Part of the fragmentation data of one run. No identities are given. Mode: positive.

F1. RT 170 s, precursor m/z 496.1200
367.099 : 999
474.675 : 386
232.127 : 377
233.122 : 342
205.054 : 324
329.064 : 289
440.178 : 280
150.079 : 263
183.081 : 263
230.089 : 263
144.084 : 245
162.054 : 245
340.094 : 245
120.078 : 237
478.249 : 237
323.195 : 228
405.238 : 228
496.113 : 219

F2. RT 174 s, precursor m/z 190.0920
162.092 : 999
147.110 : 543
148.112 : 358
120.079 : 278
147.101 : 176
146.093 : 172
119.073 : 156
148.104 : 142
134.100 : 134
119.083 : 114
146.100 : 95
107.067 : 87
77.044 : 80
133.094 : 71
93.071 : 54
107.055 : 54
106.070 : 47
77.036 : 45

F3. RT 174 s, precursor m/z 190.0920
162.091 : 999
148.111 : 350
120.092 : 188
147.110 : 183
119.077 : 173
147.101 : 168
120.081 : 153
148.122 : 97
163.104 : 88
146.093 : 69
131.075 : 41
175.100 : 40
163.095 : 38
129.057 : 33
89.041 : 32
120.073 : 32
59.034 : 29
133.013 : 29

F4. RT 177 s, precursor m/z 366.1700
251.141 : 999
366.172 : 984
203.058 : 724
263.129 : 637
200.069 : 632
174.076 : 594
126.094 : 478
138.032 : 463
255.179 : 449
281.158 : 449
300.028 : 391
127.044 : 376
186.062 : 376
203.046 : 376
217.144 : 376
338.124 : 376
84.082 : 362
146.064 : 362

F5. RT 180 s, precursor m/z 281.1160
199.081 : 999
131.071 : 385
182.028 : 385
196.163 : 310
181.019 : 261
183.004 : 254
121.038 : 199
165.034 : 186
263.035 : 186
202.149 : 180
179.054 : 174
145.028 : 161
190.127 : 161
195.020 : 155
240.074 : 155
240.953 : 155
149.053 : 149
163.071 : 143

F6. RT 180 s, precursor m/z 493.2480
292.162 : 999
240.104 : 530
265.098 : 483
484.985 : 474
249.056 : 446
337.190 : 437
296.090 : 363
196.072 : 335
199.027 : 307
294.151 : 307
205.086 : 298
204.067 : 270
403.109 : 242
147.075 : 233
224.960 : 233
248.046 : 233
267.074 : 233
270.945 : 233

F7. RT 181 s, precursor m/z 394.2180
240.074 : 999
133.068 : 506
278.172 : 506
377.093 : 506
91.057 : 493
179.009 : 432
237.110 : 432
249.127 : 419
331.030 : 407
335.969 : 407
109.017 : 370
253.198 : 358
112.114 : 333
216.106 : 333
151.084 : 321
152.031 : 321
330.052 : 321
231.101 : 308

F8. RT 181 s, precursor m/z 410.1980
282.183 : 999
393.223 : 746
201.123 : 636
143.090 : 597
185.093 : 482
153.031 : 436
155.069 : 379
311.170 : 379
322.106 : 367
391.220 : 367
119.055 : 356
295.171 : 356
392.211 : 356
319.164 : 344
294.061 : 333
410.193 : 333
351.221 : 321
374.237 : 321

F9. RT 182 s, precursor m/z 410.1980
201.121 : 999
392.223 : 904
364.080 : 764
155.099 : 658
351.214 : 545
287.135 : 529
141.109 : 493
347.073 : 493
153.103 : 435
293.155 : 435
211.114 : 399
183.103 : 387
246.915 : 387
339.245 : 364
246.192 : 341
355.111 : 341
281.156 : 317
351.199 : 317

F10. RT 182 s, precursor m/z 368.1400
309.096 : 999
221.083 : 463
220.072 : 101
282.993 : 81
288.111 : 52
159.078 : 49
310.087 : 49
352.120 : 49
280.181 : 48
279.090 : 47
135.043 : 46
138.054 : 45
160.063 : 45
323.147 : 40
238.098 : 39
267.100 : 38
148.056 : 36
149.062 : 36

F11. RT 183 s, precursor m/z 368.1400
309.097 : 999
221.077 : 322
221.087 : 222
220.070 : 118
84.083 : 76
135.049 : 74
310.100 : 74
279.085 : 61
164.047 : 56
222.077 : 55
191.092 : 54
351.190 : 52
191.873 : 51
254.070 : 46
282.083 : 46
287.247 : 42
233.021 : 41
130.087 : 40

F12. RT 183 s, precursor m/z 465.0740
162.145 : 999
393.246 : 999
234.181 : 682
342.147 : 539
232.071 : 492
379.269 : 492
391.221 : 460
252.052 : 444
292.131 : 444
370.671 : 444
195.151 : 428
447.131 : 412
138.058 : 397
145.053 : 397
171.061 : 381
246.922 : 381
249.129 : 381
420.215 : 381

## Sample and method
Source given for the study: cover crops
Preparation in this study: Root exudates analyzed by UPLC coupled to Xevo G2-XS Q-TOF mass spectrometer in fast DDA mode.
Material: root exudate
Dataset: CoverCrop RootExudates LCMS/MS DDA
Tags: cover crops
Accession: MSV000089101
